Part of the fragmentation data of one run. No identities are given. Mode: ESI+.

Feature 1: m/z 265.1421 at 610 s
mz         Height
=====================
67.0553    183
69.0709    107
81.0708    326
93.0707    145
95.0864    368
107.0863   180
109.1019   290
111.0447   193
119.0862   158
121.1018   198
123.0810   116
123.1174   112
131.0860   108
133.1016   124
135.1172   140
145.1015   163
149.0967   128
159.1173   169
163.1123   143
187.1123   153
191.1072   135
205.1230   253
219.1386   109
232.0973   177
233.1187   129
247.1337   314
247.1701   132
265.1425   999

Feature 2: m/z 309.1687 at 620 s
mz         Height
=====================
57.0710    82
69.0709    109
81.0708    124
83.0864    85
93.0707    85
95.0499    177
95.0863    132
107.0862   124
109.0654   101
109.1019   125
119.0861   107
121.1017   122
123.0810   113
133.1016   98
135.0808   75
135.1171   75
137.0601   121
137.0965   89
171.1170   79
175.1122   80
203.1072   121
217.1229   91
231.1386   79
249.1478   89
277.1447   132
277.1806   121
291.1963   99
309.1684   999

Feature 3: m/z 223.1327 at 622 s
mz         Height
=====================
67.0553    200
81.0709    330
93.0707    340
95.0500    188
95.0864    368
107.0863   395
109.0655   198
109.1019   208
111.0448   999
113.9643   507
119.0862   182
121.1018   423
125.0602   343
131.9747   322
135.0809   187
135.1173   293
139.0758   785
141.9590   323
145.1015   279
149.0966   306
149.1330   309
159.1173   184
159.9696   530
163.1122   532
177.1279   335
191.1071   318
205.1227   286
223.1317   921

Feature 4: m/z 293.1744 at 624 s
mz         Height
=====================
57.0710    104
69.0709    119
81.0709    169
85.0658    109
89.0606    148
93.0707    108
95.0864    202
107.0863   159
109.1018   197
119.0861   117
121.1018   134
123.0811   131
123.1174   184
133.1016   126
145.1017   121
149.0602   202
159.1172   124
173.0966   130
173.1329   124
215.1436   159
233.1171   114
233.1540   284
243.1383   132
261.1491   999
262.1525   107
275.1650   126
275.2012   248
293.1740   663

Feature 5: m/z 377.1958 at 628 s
mz         Height
=====================
69.0709    735
81.0708    999
93.0707    791
95.0863    996
97.0656    763
101.0605   762
107.0862   896
109.0655   772
109.1020   878
111.0447   658
111.0812   538
115.0396   732
119.0862   924
121.1018   830
123.0809   650
125.0602   564
125.0965   628
133.1016   731
135.0810   739
145.1015   558
147.1171   545
159.1173   589
239.1439   572
285.1493   654
299.1649   849
317.1756   627
345.1705   809
377.1944   869

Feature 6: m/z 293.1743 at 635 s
mz         Height
=====================
57.0709    91
67.0553    101
69.0709    89
81.0709    203
93.0707    91
95.0500    126
95.0863    196
107.0862   123
109.1019   165
111.0447   97
119.0861   115
121.1018   120
123.1174   124
131.0860   89
133.1017   102
135.0445   109
145.1016   89
159.1172   106
173.1331   126
215.1436   121
219.1384   298
233.1539   186
251.1648   104
261.1492   999
262.1528   116
275.1649   120
275.2011   104
293.1741   559

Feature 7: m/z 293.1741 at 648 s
mz         Height
=====================
57.0710    254
67.0553    172
69.0709    222
81.0708    394
93.0707    205
95.0863    461
107.0862   270
109.1019   374
119.0861   208
121.1017   271
123.0809   183
123.1173   174
133.1016   176
137.0965   180
149.0238   220
149.0965   174
159.1173   185
165.0914   219
173.1329   198
209.1175   190
215.1435   272
233.1541   275
237.1123   247
261.1493   295
265.1806   185
275.1649   243
275.2011   206
293.1740   999

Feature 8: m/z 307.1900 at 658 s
mz         Height
=====================
57.0710    146
67.0552    123
69.0709    149
81.0708    254
83.0865    104
89.0606    139
93.0707    125
95.0499    112
95.0863    286
107.0862   156
109.1018   188
111.0447   102
119.0861   130
121.1017   167
123.0809   112
123.1173   146
133.1016   128
145.1016   130
159.1172   101
187.1485   107
229.1593   116
233.1541   410
247.1698   211
275.1646   999
276.1684   103
289.1804   152
289.2165   106
307.1896   586

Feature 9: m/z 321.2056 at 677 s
mz         Height
=====================
57.0710    156
69.0709    172
81.0708    308
83.0864    142
89.0607    148
93.0707    191
95.0864    416
107.0862   266
109.0655   141
109.1019   328
119.0862   196
121.1017   268
123.0810   170
123.1174   200
133.1017   183
135.1173   174
145.1017   143
147.1173   140
159.1175   155
191.1435   201
219.1384   368
243.1752   146
247.1699   364
261.1856   229
289.1804   910
303.1963   161
303.2325   237
321.2056   999

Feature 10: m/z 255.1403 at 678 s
mz         Height
=====================
83.0613    40
91.0333    60
108.0563   23
125.0827   25
198.0813   999
199.0843   180
200.0767   41

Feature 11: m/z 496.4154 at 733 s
mz         Height
=====================
57.0705    27
89.0598    999
95.0854    23
107.0700   37
130.0856   22
133.0852   642
177.1111   192
195.1214   41
239.1470   40
283.1733   526
284.1767   32

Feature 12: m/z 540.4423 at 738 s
mz         Height
=====================
57.0706    37
69.0705    21
71.0861    27
81.0702    26
83.0859    21
85.1017    22
87.0443    32
89.0600    999
95.0858    34
107.0703   32
107.0855   21
109.1013   29
121.1012   29
133.0855   723
134.0894   21
177.1116   178
221.1368   26
239.1477   40
283.1740   32
327.2000   387
328.2038   32

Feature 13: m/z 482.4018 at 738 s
mz         Height
=====================
57.0706    40
69.0704    32
71.0861    29
81.0703    36
83.0860    21
85.1016    21
87.0443    25
89.0600    999
90.0634    28
93.0700    26
95.0857    44
97.1014    20
107.0703   36
107.0853   30
109.1011   40
119.0852   23
121.1009   29
123.1166   22
130.0857   24
133.0855   561
134.0890   22
177.1116   166
195.1224   34
239.1473   42
283.1740   441
284.1763   34

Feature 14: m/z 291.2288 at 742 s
mz         Height
=====================
57.0704    241
67.0547    193
69.0703    288
71.0859    157
81.0701    315
83.0857    176
93.0698    355
95.0855    414
107.0850   321
109.1009   403
117.0542   331
119.0848   236
121.1005   426
123.0801   189
123.1162   168
133.1003   251
135.1159   258
147.1156   208
151.0742   181
161.1319   159
175.1106   155
231.1727   211
235.1675   180
259.1674   352
263.1988   346
263.2354   186
273.1831   178
291.2297   999

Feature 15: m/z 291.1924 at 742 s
mz         Height
=====================
57.0705    362
67.0547    219
69.0703    413
71.0859    200
81.0701    437
83.0857    254
93.0699    462
95.0854    546
105.0697   217
107.0850   440
109.1008   545
119.0849   300
121.1006   478
123.0799   200
123.1162   271
133.1002   327
135.1160   351
147.1156   317
149.1319   250
151.0746   241
161.1314   275
231.1728   276
235.1670   215
259.1676   442
263.1986   507
273.1835   207
273.2199   204
291.1935   999

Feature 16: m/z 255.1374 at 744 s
mz         Height
=====================
83.0604    39
91.0324    60
108.0552   21
125.0814   24
198.0793   999
199.0822   181
200.0746   50

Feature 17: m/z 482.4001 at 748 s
mz         Height
=====================
57.0704    40
69.0703    32
71.0858    24
81.0699    34
83.0857    25
87.0441    28
89.0597    999
93.0696    21
95.0853    49
97.1011    21
107.0699   40
107.0852   26
109.1009   47
121.1005   34
123.0798   23
123.1160   23
130.0852   24
133.0850   619
135.1161   22
177.1109   169
195.1208   31
239.1465   38
283.1729   443
284.1765   27

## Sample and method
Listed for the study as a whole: Synechococcus, environmental samples
Instrument: Q Exactive
Sample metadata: material: marine DOM; method: Pos mode, MS2
Project: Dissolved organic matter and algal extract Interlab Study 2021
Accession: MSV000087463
